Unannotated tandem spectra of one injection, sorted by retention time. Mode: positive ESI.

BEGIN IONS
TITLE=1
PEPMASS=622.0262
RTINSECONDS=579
622.029 999
539.975 24
184.067 12
206.051 12
561.895 12
620.064 12
620.102 12
END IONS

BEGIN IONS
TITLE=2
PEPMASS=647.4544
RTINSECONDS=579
593.728 999
104.101 500
611.906 500
END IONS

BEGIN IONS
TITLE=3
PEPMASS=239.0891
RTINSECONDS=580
57.032 999
166.094 999
END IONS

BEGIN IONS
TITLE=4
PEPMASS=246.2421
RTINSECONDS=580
84.082 999
246.240 999
41.035 500
57.072 500
88.068 500
88.080 500
106.081 500
228.235 500
END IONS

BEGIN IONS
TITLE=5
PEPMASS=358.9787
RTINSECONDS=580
184.067 999
185.076 666
129.137 333
342.089 333
END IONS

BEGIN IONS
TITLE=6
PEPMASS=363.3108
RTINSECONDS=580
45.035 999
END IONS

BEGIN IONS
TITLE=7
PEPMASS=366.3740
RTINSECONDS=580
246.946 999
END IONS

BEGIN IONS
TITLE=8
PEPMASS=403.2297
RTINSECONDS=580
129.016 999
366.846 999
END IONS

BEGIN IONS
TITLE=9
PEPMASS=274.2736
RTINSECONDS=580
88.073 999
256.274 999
47.067 666
70.063 666
106.078 666
106.089 666
256.262 666
43.051 333
46.066 333
85.099 333
170.009 333
END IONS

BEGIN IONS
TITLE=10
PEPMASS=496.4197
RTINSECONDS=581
89.060 999
133.081 500
297.155 500
406.865 500
460.766 500
END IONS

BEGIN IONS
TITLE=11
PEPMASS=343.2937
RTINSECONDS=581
263.142 999
240.235 648
221.124 320
246.112 320
246.140 244
247.120 244
70.067 160
86.054 160
101.022 160
176.081 160
221.114 160
221.133 160
246.125 160
72.077 84
74.055 84
86.066 84
88.018 84
98.060 84
END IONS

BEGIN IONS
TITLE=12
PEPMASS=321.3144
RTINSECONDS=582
149.021 999
302.870 999
END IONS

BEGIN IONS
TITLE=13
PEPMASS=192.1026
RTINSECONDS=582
192.100 999
58.993 666
59.001 666
88.037 666
100.020 666
128.998 666
42.034 333
72.081 333
104.999 333
106.066 333
108.083 333
134.054 333
146.022 333
END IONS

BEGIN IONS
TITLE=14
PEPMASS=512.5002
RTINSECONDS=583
133.091 999
283.267 999
89.056 666
327.204 666
133.079 333
177.108 333
512.493 333
END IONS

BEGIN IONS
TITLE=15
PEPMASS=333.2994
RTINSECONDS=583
136.061 999
223.103 656
226.043 656
67.052 343
98.985 343
136.067 343
223.275 343
224.118 343
225.872 343
226.243 343
226.939 343
END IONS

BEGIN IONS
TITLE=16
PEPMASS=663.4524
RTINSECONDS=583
607.384 999
607.412 999
663.462 792
495.267 603
551.328 603
607.360 603
551.299 396
428.022 207
495.246 207
627.700 207
627.848 207
END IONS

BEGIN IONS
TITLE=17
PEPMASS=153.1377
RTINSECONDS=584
96.067 999
153.137 999
95.057 500
110.076 500
124.092 500
END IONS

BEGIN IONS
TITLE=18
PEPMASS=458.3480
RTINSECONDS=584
134.071 999
END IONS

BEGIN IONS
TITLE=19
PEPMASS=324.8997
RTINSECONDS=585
46.067 999
67.051 500
97.030 500
END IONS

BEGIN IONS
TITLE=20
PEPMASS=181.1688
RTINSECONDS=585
98.973 999
56.056 333
88.021 333
96.066 333
119.028 333
123.080 333
END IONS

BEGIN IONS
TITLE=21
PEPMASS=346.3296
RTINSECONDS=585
80.970 999
98.979 999
122.079 999
168.964 999
298.292 999
327.857 999
329.087 999
END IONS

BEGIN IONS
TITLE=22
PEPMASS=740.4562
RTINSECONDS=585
89.055 999
722.681 999
723.433 999
END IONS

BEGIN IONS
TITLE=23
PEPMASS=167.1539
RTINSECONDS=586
149.076 999
167.154 999
55.055 500
84.989 500
137.105 500
END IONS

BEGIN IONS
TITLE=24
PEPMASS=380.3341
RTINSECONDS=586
195.125 999
45.029 500
89.055 500
END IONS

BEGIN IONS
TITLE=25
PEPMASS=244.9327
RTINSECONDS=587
46.062 999
97.028 999
115.031 999
142.034 999
END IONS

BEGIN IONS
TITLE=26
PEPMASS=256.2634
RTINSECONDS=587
57.070 999
88.075 999
45.032 500
55.054 500
57.074 500
67.055 500
69.066 500
71.082 500
72.081 500
79.055 500
89.052 500
100.072 500
END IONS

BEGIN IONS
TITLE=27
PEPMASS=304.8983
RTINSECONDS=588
72.076 999
100.075 999
116.048 999
69.071 571
88.076 571
98.097 571
109.099 571
111.119 571
113.061 571
142.943 571
150.949 571
185.073 571
186.907 571
204.927 571
232.077 571
288.184 571
END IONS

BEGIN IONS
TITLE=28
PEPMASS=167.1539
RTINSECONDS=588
94.067 999
122.051 999
END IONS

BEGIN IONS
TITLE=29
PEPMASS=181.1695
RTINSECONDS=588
98.975 999
109.077 500
181.169 500
54.984 250
81.070 250
110.079 250
END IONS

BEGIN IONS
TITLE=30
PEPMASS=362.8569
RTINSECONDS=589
116.057 999
88.022 611
164.939 611
89.064 389
100.074 389
303.903 389
45.032 222
80.944 222
105.053 222
242.917 222
244.931 222
251.041 222
251.054 222
280.871 222
286.856 222
326.855 222
326.891 222
344.816 222
END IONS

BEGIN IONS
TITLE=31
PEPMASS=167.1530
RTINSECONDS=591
167.154 999
110.086 608
109.079 456
97.068 304
123.092 304
43.016 152
67.021 152
70.063 152
80.055 152
85.002 152
95.056 152
96.067 152
98.098 152
107.053 152
109.062 152
110.074 152
111.039 152
121.020 152
END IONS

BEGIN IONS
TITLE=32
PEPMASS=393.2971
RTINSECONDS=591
149.023 999
150.026 999
72.077 500
164.923 500
244.096 500
END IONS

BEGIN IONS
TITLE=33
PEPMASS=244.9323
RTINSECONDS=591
87.048 999
43.018 343
45.031 343
55.049 343
81.064 343
97.028 343
147.121 343
171.108 343
227.143 343
END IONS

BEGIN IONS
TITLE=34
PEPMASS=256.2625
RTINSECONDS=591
256.260 999
45.036 656
57.073 656
67.057 656
88.075 656
102.090 656
71.045 343
71.081 343
74.057 343
81.066 343
89.053 343
95.091 343
221.176 343
END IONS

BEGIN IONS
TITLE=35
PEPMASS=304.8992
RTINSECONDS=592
69.068 999
112.118 999
286.966 999
END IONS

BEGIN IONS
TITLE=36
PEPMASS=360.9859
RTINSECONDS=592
116.052 999
129.019 999
59.990 749
88.018 500
46.067 250
57.065 250
188.078 250
213.953 250
242.899 250
244.920 250
266.907 250
324.864 250
END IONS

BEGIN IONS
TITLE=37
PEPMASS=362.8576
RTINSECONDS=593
59.991 999
164.919 999
88.019 500
116.051 500
303.905 500
326.881 500
END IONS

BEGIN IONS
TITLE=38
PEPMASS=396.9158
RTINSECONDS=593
59.062 999
46.063 666
42.034 333
59.056 333
72.075 333
136.051 333
250.085 333
END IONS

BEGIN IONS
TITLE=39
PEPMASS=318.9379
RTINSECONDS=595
257.282 999
END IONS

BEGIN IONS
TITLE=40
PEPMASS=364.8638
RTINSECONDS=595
116.063 999
86.100 500
146.975 500
203.046 500
288.897 500
328.921 500
END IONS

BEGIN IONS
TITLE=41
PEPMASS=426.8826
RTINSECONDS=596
88.976 999
408.874 999
89.070 785
200.923 785
200.935 785
216.987 500
249.048 500
347.034 500
59.060 285
72.041 285
80.944 285
87.984 285
120.962 285
123.111 285
130.051 285
133.087 285
136.056 285
177.035 285
END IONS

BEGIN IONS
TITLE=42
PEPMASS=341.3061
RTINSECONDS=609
229.044 999
91.052 785
165.071 785
167.088 785
228.090 785
247.056 785
46.064 500
57.076 500
152.055 500
215.031 500
229.057 500
43.054 285
55.057 285
65.041 285
71.081 285
73.047 285
77.035 285
81.064 285
END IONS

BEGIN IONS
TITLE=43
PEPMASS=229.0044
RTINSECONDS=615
96.091 999
99.011 999
67.053 785
81.068 785
95.084 785
43.017 500
57.071 500
91.054 500
99.001 500
109.101 500
110.104 500
121.098 500
212.060 500
46.066 285
55.052 285
65.037 285
71.044 285
71.051 285
END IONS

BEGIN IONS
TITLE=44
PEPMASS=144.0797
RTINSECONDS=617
144.078 999
115.057 280
142.064 220
77.035 140
101.037 140
128.047 140
142.069 140
41.038 80
42.042 80
43.017 80
55.053 80
57.030 80
58.058 80
67.052 80
70.057 80
70.070 80
72.045 80
72.078 80
END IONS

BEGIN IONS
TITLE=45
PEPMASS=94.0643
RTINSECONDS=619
94.063 999
77.033 874
78.035 812
51.024 515
79.040 390
41.040 219
50.019 219
53.037 219
41.036 172
65.038 172
42.031 109
42.037 109
52.032 109
67.057 109
92.046 109
67.036 62
END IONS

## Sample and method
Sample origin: Homo sapiens
Mass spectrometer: ABI Sciex 6600 TripleTOF
Genotype: wild type
Strain: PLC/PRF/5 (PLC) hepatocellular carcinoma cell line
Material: Cultured cells
Sample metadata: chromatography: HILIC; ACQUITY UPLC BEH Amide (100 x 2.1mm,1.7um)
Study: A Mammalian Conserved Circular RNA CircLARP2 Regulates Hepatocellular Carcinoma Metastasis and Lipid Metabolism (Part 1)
